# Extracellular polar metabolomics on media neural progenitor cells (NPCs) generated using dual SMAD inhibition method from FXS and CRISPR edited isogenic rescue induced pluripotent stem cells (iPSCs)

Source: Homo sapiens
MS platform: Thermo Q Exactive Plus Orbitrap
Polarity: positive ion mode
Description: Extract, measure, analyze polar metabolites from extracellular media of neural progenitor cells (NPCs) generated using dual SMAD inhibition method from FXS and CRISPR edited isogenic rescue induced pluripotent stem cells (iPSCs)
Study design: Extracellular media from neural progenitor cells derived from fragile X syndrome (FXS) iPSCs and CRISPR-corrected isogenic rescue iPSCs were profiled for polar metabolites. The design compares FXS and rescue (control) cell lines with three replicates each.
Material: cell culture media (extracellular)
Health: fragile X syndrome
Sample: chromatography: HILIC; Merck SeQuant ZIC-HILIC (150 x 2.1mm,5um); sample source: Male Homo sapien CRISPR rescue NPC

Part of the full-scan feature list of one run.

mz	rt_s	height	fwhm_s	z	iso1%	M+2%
249.108	424	9.1e4	14	-	-	-
173.092	426	1.3e5	71	-	-	-
167.101	426	7.1e4	17	-	-	-
110.080	426	6.2e4	9	-	-	-
103.039	427	3.8e5	13	-	-	-
128.953	427	2.9e5	16	-	-	-
164.067	427	2.8e5	83	-	-	-
206.102	427	9.9e4	33	-	-	-
282.202	427	7.5e4	29	-	-	-
200.068	429	4.0e5	16	-	-	-
162.046	429	3.0e5	13	-	-	-
162.101	429	2.8e5	10	-	-	-
160.133	429	2.0e5	13	-	-	-
149.128	429	1.9e5	46	-	-	-
115.050	429	7.4e4	26	-	-	-
156.991	429	7.1e4	17	-	-	-
242.284	429	6.2e4	16	-	-	-
288.191	429	5.8e4	16	-	-	-
106.106	430	4.0e5	36	-	-	-
184.181	430	2.3e5	44	-	-	-
147.121	430	1.8e5	11	-	-	-
200.184	430	1.6e5	109	-	-	-
85.029	430	1.3e5	16	-	-	-
314.084	430	1.1e5	7	-	-	-
124.040	430	9.4e4	47	-	-	-
158.165	430	8.3e4	21	-	-	-
168.138	430	7.7e4	9	-	-	-
210.017	430	7.6e4	10	-	-	-
114.104	430	5.9e4	9	-	-	-
179.129	430	5.8e4	9	-	-	-
232.040	430	5.5e4	6	-	-	-
97.992	432	3.9e5	86	-	-	-
87.044	432	2.2e5	19	-	-	-
147.022	432	1.5e5	14	-	-	-
251.054	432	9.6e4	7	-	-	-
183.160	432	9.1e4	43	-	-	-
332.330	432	7.7e4	14	-	-	-
188.035	433	3.1e5	9	-	-	-
137.071	433	2.1e5	131	-	-	-
279.093	433	1.6e5	94	-	-	-
112.095	433	1.1e5	59	-	-	-
141.051	433	1.0e5	36	-	-	-
202.155	433	9.3e4	41	-	-	-
175.108	433	7.7e4	26	-	-	-
128.107	433	6.6e4	11	-	-	-
96.064	433	6.0e4	27	-	-	-
209.128	433	5.8e4	16	-	-	-
88.112	434	3.1e5	108	-	-	-
247.129	434	2.6e5	10	-	-	-
149.027	434	2.3e5	19	-	-	-
274.092	434	1.8e5	16	-	-	-
416.373	434	1.4e5	37	-	-	-
89.071	434	8.5e4	57	-	-	-
124.042	434	8.5e4	16	-	-	-
176.139	434	7.9e4	10	-	-	-
170.096	434	7.6e4	29	-	-	-
112.039	434	7.5e4	46	-	-	-
283.069	434	7.2e4	13	-	-	-
157.170	434	6.5e4	13	-	-	-
161.165	436	3.9e5	37	-	-	-
167.154	436	2.4e5	113	-	-	-
340.099	436	2.3e5	13	-	-	-
187.144	436	1.3e5	99	-	-	-
154.053	436	9.5e4	36	-	-	-
144.102	437	4.1e5	26	-	-	-
182.085	437	1.5e5	24	-	-	-
150.055	437	7.6e4	27	-	-	-
201.160	437	6.1e4	20	-	-	-
147.055	437	5.8e4	23	-	-	-
181.133	437	4.9e4	7	-	-	-
101.108	439	3.0e5	84	-	-	-
159.149	439	2.3e5	189	-	-	-
143.154	439	1.8e5	84	-	-	-
428.275	439	1.7e5	17	-	-	-
124.076	439	1.4e5	19	-	-	-
185.165	439	1.1e5	37	-	-	-
140.070	439	1.0e5	47	-	-	-
226.107	439	5.5e4	17	-	-	-
128.082	439	4.9e4	13	-	-	-
211.144	439	4.5e4	16	-	-	-
194.085	440	4.7e5	37	1	13	-
284.196	440	2.0e5	14	-	-	-
118.082	440	1.9e5	17	-	-	-
142.050	440	1.1e5	34	-	-	-
220.133	440	8.3e4	14	-	-	-
189.113	440	8.1e4	11	-	-	-
173.201	440	7.9e4	26	-	-	-
126.077	440	7.6e4	26	-	-	-
190.050	440	6.3e4	29	-	-	-
278.247	440	6.0e4	14	-	-	-
142.123	440	5.9e4	30	-	-	-
207.124	440	5.8e4	9	-	-	-
124.059	442	4.5e5	39	-	-	-
137.059	442	2.1e5	39	-	-	-
194.092	442	1.4e5	134	-	-	-
158.118	442	1.1e5	20	-	-	-
161.096	442	8.0e4	14	-	-	-
339.264	442	6.5e4	13	-	-	-
118.091	443	1.6e5	56	-	-	-
277.199	443	1.5e5	47	-	-	-
222.116	443	1.3e5	37	-	-	-
333.168	443	1.0e5	14	-	-	-
181.060	443	9.5e4	9	-	-	-
277.082	443	8.8e4	9	-	-	-
160.062	443	6.0e4	10	-	-	-
87.056	443	5.9e4	14	-	-	-
227.102	443	5.0e4	10	-	-	-
150.077	444	3.0e5	41	-	-	-
297.111	444	2.4e5	11	-	-	-
284.163	444	2.3e5	11	-	-	-
172.060	444	1.7e5	13	-	-	-
207.097	444	8.3e4	23	-	-	-
383.217	444	8.1e4	23	-	-	-
163.112	444	7.3e4	20	-	-	-
128.143	444	7.0e4	23	-	-	-
72.045	444	6.6e4	51	-	-	-
259.190	444	5.8e4	16	-	-	-
118.092	446	9.8e4	16	-	-	-
119.086	446	9.5e4	53	-	-	-
270.109	446	7.2e4	19	-	-	-
236.082	446	6.2e4	10	-	-	-
184.097	446	5.4e4	20	-	-	-
170.064	446	5.3e4	7	-	-	-
158.154	447	3.8e5	26	-	-	-
241.101	447	3.1e5	20	-	-	-
118.082	447	1.9e5	46	-	-	-
189.087	447	1.8e5	24	-	-	-
141.006	447	7.0e4	20	-	-	-
205.097	447	6.8e4	23	-	-	-
169.072	447	6.5e4	26	-	-	-
183.149	447	5.6e4	14	-	-	-
106.053	447	4.3e4	7	-	-	-
365.206	449	8.1e4	29	-	-	-
264.107	450	3.2e5	14	-	-	-
212.105	450	2.5e5	21	-	-	-
165.076	450	1.3e5	9	-	-	-
503.051	450	1.1e5	9	-	-	-
212.080	450	1.1e5	20	-	-	-
200.007	450	8.0e4	19	-	-	-
713.066	452	4.5e5	9	-	-	-
715.063	452	3.5e5	9	-	-	-
711.069	452	3.4e5	9	-	-	-
340.047	452	3.3e5	9	-	-	-
446.053	452	3.2e5	9	-	-	-
214.099	452	2.9e5	24	-	-	-
499.056	452	2.8e5	9	-	-	-
501.053	452	2.6e5	9	-	-	-
444.056	452	2.5e5	9	-	-	-
448.050	452	2.2e5	9	-	-	-
336.052	452	2.2e5	9	-	-	-
177.043	452	2.2e5	9	-	-	-
213.094	452	2.1e5	21	-	-	-
285.046	452	1.9e5	9	-	-	-
717.060	452	1.9e5	9	-	-	-
709.072	452	1.9e5	9	-	-	-
223.074	452	1.5e5	26	-	-	-
183.086	452	1.4e5	10	-	-	-
393.050	452	1.3e5	9	-	-	-
283.049	452	1.3e5	7	-	-	-
147.065	452	1.2e5	13	-	-	-
442.059	452	1.1e5	6	-	-	-
287.044	452	1.0e5	9	-	-	-
506.202	452	9.7e4	16	-	-	-
287.059	452	9.5e4	9	-	-	-
395.047	452	8.6e4	6	-	-	-
450.047	452	7.8e4	7	-	-	-
212.063	452	7.8e4	10	-	-	-
206.067	452	4.8e4	9	-	-	-
338.050	453	4.1e5	9	-	-	-
212.085	453	2.6e5	21	-	-	-
179.040	453	2.1e5	10	-	-	-
297.159	453	2.0e5	16	-	-	-
497.059	453	1.8e5	10	-	-	-
129.055	453	1.4e5	14	-	-	-
391.053	453	1.4e5	9	-	-	-
342.044	453	1.3e5	9	-	-	-
304.086	453	1.2e5	11	-	-	-
152.057	453	1.2e5	33	-	-	-
270.148	453	1.1e5	21	-	-	-
138.055	453	9.7e4	40	-	-	-
495.062	453	9.3e4	6	-	-	-
83.050	453	8.5e4	19	-	-	-
182.033	453	8.3e4	23	-	-	-
389.056	453	7.0e4	6	-	-	-
246.097	453	6.4e4	11	-	-	-
160.076	453	5.8e4	7	-	-	-
289.119	453	5.7e4	11	-	-	-
284.133	454	4.3e5	17	-	-	-
156.984	454	3.7e5	19	-	-	-
198.010	454	2.6e5	20	-	-	-
158.981	454	1.3e5	19	-	-	-
215.094	454	1.3e5	21	-	-	-
188.092	454	8.0e4	24	-	-	-
400.243	454	7.2e4	14	-	-	-
154.050	454	7.0e4	16	-	-	-
127.050	454	6.7e4	27	-	-	-
174.994	454	4.6e4	6	-	-	-
137.046	456	3.5e5	23	-	-	-
153.066	456	1.8e5	40	-	-	-
164.092	456	1.3e5	34	-	-	-
